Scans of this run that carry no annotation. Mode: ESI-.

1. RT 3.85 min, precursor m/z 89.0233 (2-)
{"mzs": [58.9392, 62.0765, 63.6271, 67.7774, 70.2675, 71.0124, 73.2360, 79.9838, 83.5250, 83.6616, 87.0074, 89.0234, 107.8889],
 "intensities": [2, 1, 1, 2, 1, 2, 2, 2, 2, 2, 2, 100, 2]}

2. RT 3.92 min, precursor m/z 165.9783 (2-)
{"mzs": [57.9746, 72.9921, 73.9956, 79.9564, 102.0339, 102.0419, 119.0492, 120.0527, 134.0063, 148.0480, 165.9787],
 "intensities": [10, 5, 1, 5, 2, 1, 1, 6, 20, 36, 100]}

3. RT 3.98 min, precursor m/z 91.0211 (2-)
{"mzs": [59.9662, 74.9898, 75.9612, 91.0211, 93.0004],
 "intensities": [11, 100, 5, 17, 65]}

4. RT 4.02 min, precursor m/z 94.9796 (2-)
{"mzs": [76.9691, 94.9797],
 "intensities": [100, 40]}

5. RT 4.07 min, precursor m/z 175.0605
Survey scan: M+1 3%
{"mzs": [59.0127, 73.0283, 87.0078, 175.0608],
 "intensities": [5, 3, 100, 16]}

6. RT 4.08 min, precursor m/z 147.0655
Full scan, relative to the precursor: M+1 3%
{"mzs": [55.0178, 57.0334, 76.8750, 76.8800, 76.9316, 76.9748, 77.9398, 87.9848, 88.0242, 88.0554, 101.0232, 119.0490, 132.8656, 147.0656],
 "intensities": [3, 16, 3, 3, 3, 2, 2, 3, 3, 2, 4, 9, 2, 100]}

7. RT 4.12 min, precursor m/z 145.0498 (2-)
{"mzs": [58.9340, 73.0285, 81.0333, 83.0125, 83.0493, 83.8165, 86.3603, 96.2241, 99.0440, 133.1140, 133.1254, 145.0486, 155.2613, 155.2740],
 "intensities": [6, 100, 10, 24, 10, 7, 9, 7, 32, 8, 7, 30, 8, 7]}

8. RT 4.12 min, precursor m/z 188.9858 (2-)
{"mzs": [79.9564, 108.0208, 109.0286, 145.0494, 188.9861],
 "intensities": [10, 3, 100, 3, 78]}

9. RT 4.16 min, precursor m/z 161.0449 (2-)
{"mzs": [59.0128, 87.0078, 117.0543, 129.0182],
 "intensities": [100, 8, 2, 2]}

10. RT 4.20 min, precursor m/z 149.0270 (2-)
{"mzs": [51.1942, 54.1260, 70.6968, 80.2688, 83.9572, 83.9835, 84.0847, 86.3635, 92.2523, 101.0229, 133.1482, 147.4396, 149.0271, 155.3027],
 "intensities": [6, 7, 8, 8, 6, 6, 6, 8, 7, 24, 11, 5, 100, 12]}

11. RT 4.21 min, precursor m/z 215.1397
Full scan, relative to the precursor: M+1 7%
{"mzs": [76.8732, 76.8993, 77.9432, 84.0239, 84.0532, 84.0909, 85.0284, 88.0390, 99.0440, 107.8797, 116.0707, 127.0392, 171.1501, 215.1402],
 "intensities": [1, 1, 1, 1, 1, 1, 1, 3, 1, 1, 11, 1, 18, 100]}

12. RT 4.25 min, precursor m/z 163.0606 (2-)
{"mzs": [71.0129, 73.0285, 81.0335, 83.0126, 83.0490, 99.0443, 145.0500, 163.0608],
 "intensities": [8, 63, 5, 2, 1, 12, 33, 100]}

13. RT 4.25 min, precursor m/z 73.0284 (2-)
{"mzs": [52.1731, 54.1232, 54.1261, 64.4112, 64.6398, 70.6886, 71.0125, 73.0285, 75.6449, 76.0912, 76.1412, 83.1543, 83.1594, 87.0688],
 "intensities": [3, 3, 3, 4, 3, 3, 5, 100, 3, 4, 5, 3, 6, 4]}

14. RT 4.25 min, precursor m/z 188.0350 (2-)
{"mzs": [144.0448, 146.0816, 188.0352],
 "intensities": [100, 5, 9]}

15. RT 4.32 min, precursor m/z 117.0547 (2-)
{"mzs": [58.9381, 71.0492, 73.0282, 76.2147, 79.6402, 86.3674, 91.1798, 100.8132, 109.9114, 115.0386, 117.0548, 121.7918, 131.3890, 133.2834],
 "intensities": [2, 81, 2, 2, 2, 2, 2, 2, 2, 2, 100, 2, 2, 2]}

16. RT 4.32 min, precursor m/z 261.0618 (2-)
{"mzs": [79.9564, 80.9641, 91.0544, 96.9591, 114.0551, 166.0267, 181.0506, 261.0625, 300.3292, 300.3711, 425.1659],
 "intensities": [9, 4, 4, 23, 10, 2, 5, 100, 1, 2, 2]}

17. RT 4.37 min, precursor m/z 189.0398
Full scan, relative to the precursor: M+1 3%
{"mzs": [71.0126, 72.9918, 73.0285, 79.9562, 81.0334, 83.0127, 99.0442, 108.0204, 109.0286, 127.0754, 144.0450, 145.0500, 171.0659, 189.0397],
 "intensities": [3, 4, 37, 8, 3, 6, 9, 4, 100, 4, 4, 71, 8, 6]}

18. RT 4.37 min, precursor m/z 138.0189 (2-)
{"mzs": [94.0289, 138.0188],
 "intensities": [100, 44]}

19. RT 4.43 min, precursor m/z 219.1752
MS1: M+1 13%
{"mzs": [77.9472, 87.0076, 106.0879, 107.8862, 133.0650, 133.1782, 219.1756],
 "intensities": [1, 1, 1, 1, 1, 1, 100]}

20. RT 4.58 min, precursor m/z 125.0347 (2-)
{"mzs": [58.9391, 64.4203, 77.9463, 80.1486, 81.0336, 83.8818, 84.0192, 86.3686, 96.2330, 106.9687, 115.4759, 125.0349, 132.1711, 133.2134],
 "intensities": [7, 6, 6, 6, 100, 7, 6, 7, 7, 6, 6, 100, 6, 6]}

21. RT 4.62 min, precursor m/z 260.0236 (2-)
{"mzs": [79.9564, 94.0284, 122.0239, 123.0314, 150.0186, 165.0427, 180.0663, 260.0241],
 "intensities": [14, 2, 33, 3, 2, 38, 89, 100]}

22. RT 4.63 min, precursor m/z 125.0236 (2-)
{"mzs": [54.1282, 58.9376, 69.6189, 70.8764, 77.8024, 77.8617, 81.0336, 84.6707, 86.3665, 87.2563, 88.3059, 96.2296, 100.7785, 133.1430],
 "intensities": [4, 4, 4, 4, 4, 4, 100, 4, 4, 4, 4, 5, 4, 6]}

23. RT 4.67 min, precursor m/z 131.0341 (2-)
{"mzs": [59.0127, 69.0335, 69.8673, 71.0126, 75.9975, 76.0243, 76.1272, 79.4378, 83.2085, 85.0648, 86.9970, 89.0234, 107.8782, 133.4663],
 "intensities": [33, 3, 3, 5, 3, 3, 4, 3, 4, 100, 3, 34, 4, 3]}

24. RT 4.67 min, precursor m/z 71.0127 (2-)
{"mzs": [57.1715, 58.9374, 62.6812, 64.4129, 67.5338, 67.5498, 71.0128, 73.3755, 73.4011, 73.4191, 73.6079, 76.6297, 83.7560, 87.6903],
 "intensities": [3, 3, 2, 2, 2, 3, 100, 3, 3, 3, 2, 3, 3, 4]}

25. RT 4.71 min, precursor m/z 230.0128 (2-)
{"mzs": [79.9563, 107.0367, 108.0444, 150.0554, 230.0131],
 "intensities": [6, 45, 4, 100, 96]}

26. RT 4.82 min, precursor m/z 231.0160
{"mzs": [74.0234, 79.9563, 107.0368, 108.0401, 109.0476, 130.0866, 143.1190, 150.0554, 151.0590, 169.0980, 187.1086, 231.0162],
 "intensities": [3, 6, 13, 31, 2, 3, 3, 9, 85, 2, 40, 100]}

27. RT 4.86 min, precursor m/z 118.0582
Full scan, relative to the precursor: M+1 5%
{"mzs": [58.9349, 71.0490, 72.0526, 77.9404, 91.9078, 118.0583],
 "intensities": [4, 16, 71, 3, 3, 100]}

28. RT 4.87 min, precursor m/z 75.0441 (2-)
{"mzs": [59.0128, 71.0129, 73.0285, 93.0000],
 "intensities": [14, 7, 100, 4]}

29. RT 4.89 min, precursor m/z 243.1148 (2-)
{"mzs": [79.9563, 95.9511, 96.9592, 243.1153, 300.3401, 345.1393, 389.2692],
 "intensities": [1, 1, 17, 100, 1, 1, 1]}

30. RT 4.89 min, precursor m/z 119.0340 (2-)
{"mzs": [50.9044, 55.9439, 58.9385, 73.0281, 75.0436, 77.7660, 77.9455, 79.6269, 79.7611, 83.2892, 83.3145, 83.4509, 86.3679, 107.8826],
 "intensities": [19, 17, 22, 100, 27, 20, 24, 23, 23, 22, 24, 17, 22, 29]}

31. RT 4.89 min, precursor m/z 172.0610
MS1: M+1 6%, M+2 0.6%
{"mzs": [57.0332, 87.0078, 101.0599, 110.0965, 172.0612],
 "intensities": [2, 99, 24, 26, 100]}

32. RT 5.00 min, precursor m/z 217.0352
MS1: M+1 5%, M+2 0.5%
{"mzs": [73.0285, 83.0491, 85.0285, 87.0078, 101.0234, 155.0346, 217.0357],
 "intensities": [6, 3, 7, 100, 4, 5, 44]}

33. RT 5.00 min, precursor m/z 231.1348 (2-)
{"mzs": [74.0237, 79.9562, 107.0366, 108.0399, 130.0864, 141.1024, 143.1183, 150.0555, 151.0590, 169.0979, 187.1086, 231.1351],
 "intensities": [6, 4, 10, 20, 11, 3, 9, 6, 52, 4, 100, 37]}

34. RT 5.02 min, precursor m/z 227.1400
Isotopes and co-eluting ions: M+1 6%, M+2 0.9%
{"mzs": [58.9341, 79.9497, 82.0654, 96.0442, 112.0762, 114.0552, 137.0714, 183.1505, 227.1403],
 "intensities": [1, 1, 6, 1, 1, 39, 1, 2, 100]}

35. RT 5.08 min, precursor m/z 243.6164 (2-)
{"mzs": [79.9560, 96.9592, 243.6169, 300.3442, 390.2726],
 "intensities": [1, 16, 100, 2, 1]}

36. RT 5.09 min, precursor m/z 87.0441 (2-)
{"mzs": [70.6942, 73.5603, 73.5834, 76.7301, 76.8768, 83.9639, 84.0021, 87.0441, 96.2210],
 "intensities": [5, 5, 3, 4, 5, 5, 4, 100, 5]}

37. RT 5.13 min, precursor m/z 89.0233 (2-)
{"mzs": [54.1292, 67.6274, 70.4871, 71.0125, 73.4635, 76.6971, 76.7307, 76.7564, 80.1682, 80.2005, 83.7447, 83.7505, 89.0234, 107.8849],
 "intensities": [1, 1, 1, 2, 1, 1, 1, 1, 1, 1, 1, 1, 100, 1]}

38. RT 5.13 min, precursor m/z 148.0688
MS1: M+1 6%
{"mzs": [57.0119, 57.0333, 58.0369, 72.0525, 77.9372, 83.0489, 83.9140, 83.9552, 84.0524, 87.9679, 92.0130, 133.0381, 133.1325, 148.0693],
 "intensities": [2, 7, 8, 2, 2, 3, 2, 2, 12, 2, 2, 3, 3, 100]}

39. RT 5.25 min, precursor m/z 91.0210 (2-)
{"mzs": [59.9663, 74.9898, 75.9610, 91.0211, 93.0004],
 "intensities": [11, 100, 5, 19, 72]}

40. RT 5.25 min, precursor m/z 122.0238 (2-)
{"mzs": [76.1503, 78.0337, 79.5730, 79.5900, 79.5953, 83.1749, 83.2319, 87.1488, 87.1687, 87.2140, 91.4193, 122.0238, 136.6161, 138.5617],
 "intensities": [9, 22, 8, 6, 8, 8, 10, 8, 8, 8, 9, 100, 7, 7]}

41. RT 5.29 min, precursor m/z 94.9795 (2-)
{"mzs": [76.9690, 94.9796],
 "intensities": [100, 40]}

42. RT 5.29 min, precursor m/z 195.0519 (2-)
{"mzs": [110.0350, 136.0386, 136.0525, 137.0223, 180.0285, 195.0520],
 "intensities": [3, 1, 1, 13, 20, 100]}

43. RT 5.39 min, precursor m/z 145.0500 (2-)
{"mzs": [54.1282, 71.0489, 73.0285, 76.4393, 81.0334, 83.0127, 83.0488, 83.5338, 86.3639, 87.0076, 87.4474, 99.0441, 127.0386, 145.0504],
 "intensities": [15, 16, 79, 14, 42, 18, 22, 13, 17, 16, 13, 89, 40, 100]}

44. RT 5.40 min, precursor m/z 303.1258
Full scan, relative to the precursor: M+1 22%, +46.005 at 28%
{"mzs": [61.0093, 71.0128, 80.9642, 155.0515, 173.0621, 300.3436, 303.1265],
 "intensities": [3, 2, 2, 1, 5, 3, 100]}

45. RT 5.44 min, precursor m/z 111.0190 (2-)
{"mzs": [64.4136, 76.2506, 76.2661, 76.3016, 77.9412, 83.3574, 83.3981, 83.7644, 91.3999, 91.4662, 91.4926, 96.2250, 107.8759, 111.0191],
 "intensities": [5, 5, 5, 5, 6, 5, 5, 6, 5, 5, 5, 5, 6, 100]}

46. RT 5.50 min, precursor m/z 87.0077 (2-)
{"mzs": [54.6766, 70.6935, 72.7926, 76.1903, 83.1008, 83.2849, 87.0076, 91.1723, 96.2242],
 "intensities": [12, 13, 13, 13, 17, 13, 100, 15, 19]}

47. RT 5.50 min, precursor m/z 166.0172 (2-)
{"mzs": [79.9563, 80.9640, 138.0545, 166.0175],
 "intensities": [49, 3, 2, 100]}

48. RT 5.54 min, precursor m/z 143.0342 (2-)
{"mzs": [69.0334, 70.6975, 71.0492, 76.2054, 81.0335, 83.2882, 84.0205, 87.2282, 91.4069, 96.2313, 99.0441, 100.5688, 107.8791, 143.0337],
 "intensities": [8, 5, 46, 6, 100, 6, 18, 6, 7, 5, 9, 6, 6, 6]}

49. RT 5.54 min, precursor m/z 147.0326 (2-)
{"mzs": [57.0335, 71.0128, 71.0490, 72.9919, 83.0492, 87.0076, 101.0597, 127.0393, 129.0550],
 "intensities": [100, 24, 6, 4, 94, 5, 13, 13, 11]}

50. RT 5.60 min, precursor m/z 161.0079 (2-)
{"mzs": [59.0128, 71.0128, 71.0492, 73.0285, 81.0336, 87.0078, 89.0235, 99.0443, 143.0343],
 "intensities": [3, 2, 5, 7, 5, 100, 3, 3, 5]}

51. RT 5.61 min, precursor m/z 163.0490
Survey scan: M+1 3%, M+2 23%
{"mzs": [59.0125, 71.0491, 73.0287, 81.0333, 83.0288, 86.8640, 86.9378, 87.0077, 88.0111, 89.0120, 91.1292, 107.8788, 145.0382, 163.0481],
 "intensities": [3, 4, 12, 4, 3, 3, 2, 70, 18, 100, 2, 3, 8, 30]}

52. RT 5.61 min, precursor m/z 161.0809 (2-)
{"mzs": [59.0128, 71.0127, 71.0492, 73.0285, 81.0335, 87.0078, 89.0233, 99.0442, 143.0343],
 "intensities": [3, 2, 5, 7, 6, 100, 3, 2, 5]}

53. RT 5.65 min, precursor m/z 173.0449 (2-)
{"mzs": [59.0127, 60.9918, 67.0179, 69.0335, 71.0125, 83.0491, 87.0078, 93.0336, 111.0443, 129.0546, 173.0453],
 "intensities": [3, 5, 22, 4, 5, 2, 57, 100, 15, 4, 33]}

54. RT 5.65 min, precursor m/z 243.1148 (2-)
{"mzs": [79.9561, 83.2292, 86.3606, 95.9513, 96.9592, 220.4896, 243.1152, 300.3520, 345.1388],
 "intensities": [2, 1, 1, 1, 14, 1, 100, 4, 2]}

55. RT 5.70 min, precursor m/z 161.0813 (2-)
{"mzs": [59.0128, 71.0491, 73.0285, 81.0335, 87.0078, 99.0444, 143.0342],
 "intensities": [3, 5, 5, 5, 100, 2, 5]}

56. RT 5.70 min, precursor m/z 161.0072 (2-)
{"mzs": [59.0128, 71.0492, 73.0284, 81.0336, 87.0078, 99.0442, 143.0342],
 "intensities": [3, 5, 6, 5, 100, 2, 4]}

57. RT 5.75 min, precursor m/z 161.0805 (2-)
{"mzs": [59.0127, 71.0492, 73.0285, 81.0337, 87.0078, 99.0443, 143.0343],
 "intensities": [2, 4, 6, 5, 100, 2, 5]}

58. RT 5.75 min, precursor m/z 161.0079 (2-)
{"mzs": [71.0492, 73.0285, 81.0336, 87.0078, 99.0443, 143.0343],
 "intensities": [5, 6, 5, 100, 2, 4]}

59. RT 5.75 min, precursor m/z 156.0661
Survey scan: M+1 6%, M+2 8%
{"mzs": [94.0653, 156.0661],
 "intensities": [100, 40]}

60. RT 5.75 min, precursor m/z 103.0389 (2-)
{"mzs": [57.0335, 67.6052, 69.1449, 77.9005, 79.7973, 83.2190, 83.2749, 83.3920, 83.5170, 86.3602, 95.9016, 96.2183, 103.0392, 107.8745],
 "intensities": [76, 2, 2, 2, 2, 2, 2, 2, 2, 3, 2, 3, 100, 3]}

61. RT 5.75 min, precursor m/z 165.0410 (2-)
{"mzs": [65.9972, 79.9560, 80.9642, 108.0194, 119.0487, 121.0648, 122.0345, 126.0301, 147.0443, 149.0081, 150.0179, 155.3226, 165.0414, 183.5182],
 "intensities": [2, 1, 18, 16, 1, 1, 1, 7, 3, 2, 1, 1, 100, 1]}

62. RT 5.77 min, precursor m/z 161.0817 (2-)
{"mzs": [71.0492, 73.0285, 81.0336, 87.0078, 99.0442, 143.0343],
 "intensities": [5, 5, 4, 100, 2, 4]}

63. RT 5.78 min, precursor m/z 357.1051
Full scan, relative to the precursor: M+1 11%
{"mzs": [79.9564, 87.0078, 110.0348, 137.0224, 161.0449, 180.0285, 195.0522, 300.3516, 357.1026],
 "intensities": [3, 3, 4, 12, 7, 14, 100, 5, 8]}

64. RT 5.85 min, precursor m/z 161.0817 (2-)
{"mzs": [71.0492, 73.0285, 81.0336, 87.0078, 143.0342],
 "intensities": [5, 4, 4, 100, 5]}

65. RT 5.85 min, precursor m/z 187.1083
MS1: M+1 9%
{"mzs": [72.0445, 72.9918, 74.0236, 88.0395, 107.8721, 115.0869, 130.0868, 133.0656, 143.0338, 143.1183, 164.0337, 187.1087],
 "intensities": [1, 1, 5, 21, 1, 1, 1, 1, 1, 20, 3, 100]}

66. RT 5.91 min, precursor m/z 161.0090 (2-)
{"mzs": [71.0492, 73.0285, 81.0336, 87.0078, 143.0343],
 "intensities": [4, 5, 4, 100, 4]}

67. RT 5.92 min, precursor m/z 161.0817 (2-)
{"mzs": [71.0491, 73.0285, 81.0336, 87.0078, 143.0343],
 "intensities": [4, 4, 4, 100, 4]}

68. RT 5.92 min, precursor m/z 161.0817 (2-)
{"mzs": [71.0492, 73.0285, 81.0336, 87.0078, 143.0342],
 "intensities": [4, 5, 4, 100, 4]}

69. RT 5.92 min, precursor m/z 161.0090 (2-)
{"mzs": [71.0492, 73.0285, 81.0336, 87.0078, 99.0442, 143.0341],
 "intensities": [5, 4, 4, 100, 2, 4]}

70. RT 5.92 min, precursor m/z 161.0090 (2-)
{"mzs": [71.0492, 73.0285, 81.0336, 87.0078, 143.0342],
 "intensities": [4, 4, 4, 100, 4]}

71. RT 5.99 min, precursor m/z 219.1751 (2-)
{"mzs": [70.6945, 79.8084, 83.4329, 86.3590, 91.6169, 96.2227, 133.0655, 143.0343, 155.8125, 175.0985, 184.4698, 203.1435, 219.1756, 220.8306],
 "intensities": [1, 1, 1, 1, 1, 1, 1, 1, 1, 1, 1, 1, 100, 1]}

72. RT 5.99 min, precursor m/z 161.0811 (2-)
{"mzs": [71.0492, 73.0285, 81.0336, 87.0078, 143.0343],
 "intensities": [4, 4, 3, 100, 4]}

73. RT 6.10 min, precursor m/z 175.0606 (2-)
{"mzs": [57.0333, 70.6950, 71.0126, 72.9921, 73.0286, 83.9300, 85.0285, 87.0073, 95.0489, 113.0592, 133.2486, 155.4205, 157.0502, 175.0609],
 "intensities": [2, 1, 4, 10, 6, 1, 47, 4, 2, 5, 1, 1, 36, 100]}

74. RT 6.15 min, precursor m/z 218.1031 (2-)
{"mzs": [71.0128, 71.0492, 74.0234, 88.0394, 99.0443, 130.1055, 140.0341, 146.0816, 173.0928, 174.0963, 188.1126, 218.1029],
 "intensities": [8, 13, 3, 100, 5, 4, 3, 42, 11, 34, 5, 67]}

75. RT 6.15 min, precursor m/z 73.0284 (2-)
{"mzs": [53.9986, 61.7746, 73.0285, 75.1549, 76.1252, 79.6679, 83.1984, 83.3314],
 "intensities": [1, 1, 100, 1, 1, 1, 1, 1]}

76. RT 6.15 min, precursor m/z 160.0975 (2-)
{"mzs": [57.0335, 59.0490, 72.0442, 86.0236, 87.0077, 88.0394, 98.0238, 100.0394, 107.8789, 116.0167, 116.0710, 133.1666, 155.3311, 160.0974],
 "intensities": [37, 3, 2, 6, 6, 12, 58, 24, 2, 7, 8, 2, 2, 100]}

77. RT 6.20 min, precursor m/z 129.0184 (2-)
{"mzs": [85.0285, 101.0235, 129.0186],
 "intensities": [100, 41, 66]}

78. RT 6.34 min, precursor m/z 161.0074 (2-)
{"mzs": [71.0492, 73.0284, 81.0336, 87.0078, 143.0342],
 "intensities": [4, 4, 4, 100, 4]}

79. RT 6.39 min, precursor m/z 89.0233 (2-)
{"mzs": [54.1266, 59.0125, 70.6973, 71.0126, 77.7693, 77.9431, 79.5301, 83.2799, 86.3624, 89.0235, 91.3358, 95.8295, 96.2236, 107.8746],
 "intensities": [2, 2, 2, 2, 2, 2, 2, 2, 2, 100, 2, 2, 3, 2]}

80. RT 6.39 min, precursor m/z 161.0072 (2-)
{"mzs": [71.0492, 73.0285, 81.0335, 87.0078, 143.0343],
 "intensities": [4, 5, 3, 100, 4]}

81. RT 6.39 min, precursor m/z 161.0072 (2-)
{"mzs": [71.0492, 73.0285, 81.0335, 87.0078, 143.0343],
 "intensities": [4, 4, 4, 100, 5]}

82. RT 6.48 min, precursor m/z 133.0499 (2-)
{"mzs": [69.0335, 71.0129, 77.9289, 84.2194, 87.0072, 87.0442, 89.0233, 92.4040, 101.0240, 115.0388, 131.3988, 133.0499, 138.5406, 146.2183],
 "intensities": [15, 14, 2, 1, 7, 3, 2, 2, 2, 3, 2, 100, 2, 2]}

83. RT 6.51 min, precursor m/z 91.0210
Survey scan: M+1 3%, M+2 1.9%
{"mzs": [59.9663, 74.9898, 75.9612, 91.0212],
 "intensities": [11, 100, 5, 17]}

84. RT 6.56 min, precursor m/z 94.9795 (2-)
{"mzs": [76.9690, 94.9797],
 "intensities": [100, 42]}

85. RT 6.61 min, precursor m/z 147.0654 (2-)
{"mzs": [57.0335, 71.0492, 81.0337, 83.0493, 85.0285, 99.0442, 101.0599, 145.0502, 147.0657],
 "intensities": [2, 8, 1, 3, 2, 1, 46, 1, 100]}

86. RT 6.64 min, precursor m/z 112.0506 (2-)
{"mzs": [69.0082, 110.0347, 112.0508],
 "intensities": [1, 1, 100]}

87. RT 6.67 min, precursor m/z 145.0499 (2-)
{"mzs": [71.0493, 73.0285, 76.7994, 76.8804, 76.9029, 81.0333, 83.0491, 96.2257, 101.0599, 107.8782, 121.7828, 133.2952, 145.0498, 155.4679],
 "intensities": [90, 59, 34, 34, 39, 47, 100, 34, 55, 35, 35, 40, 63, 43]}

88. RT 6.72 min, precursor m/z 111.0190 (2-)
{"mzs": [54.1257, 64.4125, 71.6740, 73.1755, 73.2186, 76.3480, 76.4428, 79.7690, 79.8178, 83.6042, 86.3606, 96.2225, 96.2806, 111.0191],
 "intensities": [1, 1, 1, 1, 1, 1, 1, 1, 1, 1, 1, 2, 1, 100]}

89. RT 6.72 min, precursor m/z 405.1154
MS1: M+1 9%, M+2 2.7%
{"mzs": [87.0078, 161.0451],
 "intensities": [35, 100]}

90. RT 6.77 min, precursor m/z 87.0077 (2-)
{"mzs": [59.0123, 64.4180, 68.3577, 70.1733, 70.2414, 70.4300, 73.3159, 76.5375, 77.7868, 77.8094, 83.6296, 83.8161, 87.0078, 96.2301],
 "intensities": [3, 3, 2, 2, 2, 2, 3, 3, 3, 3, 3, 2, 100, 4]}

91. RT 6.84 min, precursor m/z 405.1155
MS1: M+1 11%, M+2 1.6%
{"mzs": [87.0078, 161.0451, 300.3519],
 "intensities": [37, 100, 3]}

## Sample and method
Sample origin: Homo sapiens
Mass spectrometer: Thermo Q Exactive HF hybrid Orbitrap
Time: infancy
Material: feces
Clinical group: peanut allergic
Sample: allergic infant: Allergic infant; chromatography: HILIC; SeQuant ZIC-pHILIC (150 x 2.1 mm,5um)
Data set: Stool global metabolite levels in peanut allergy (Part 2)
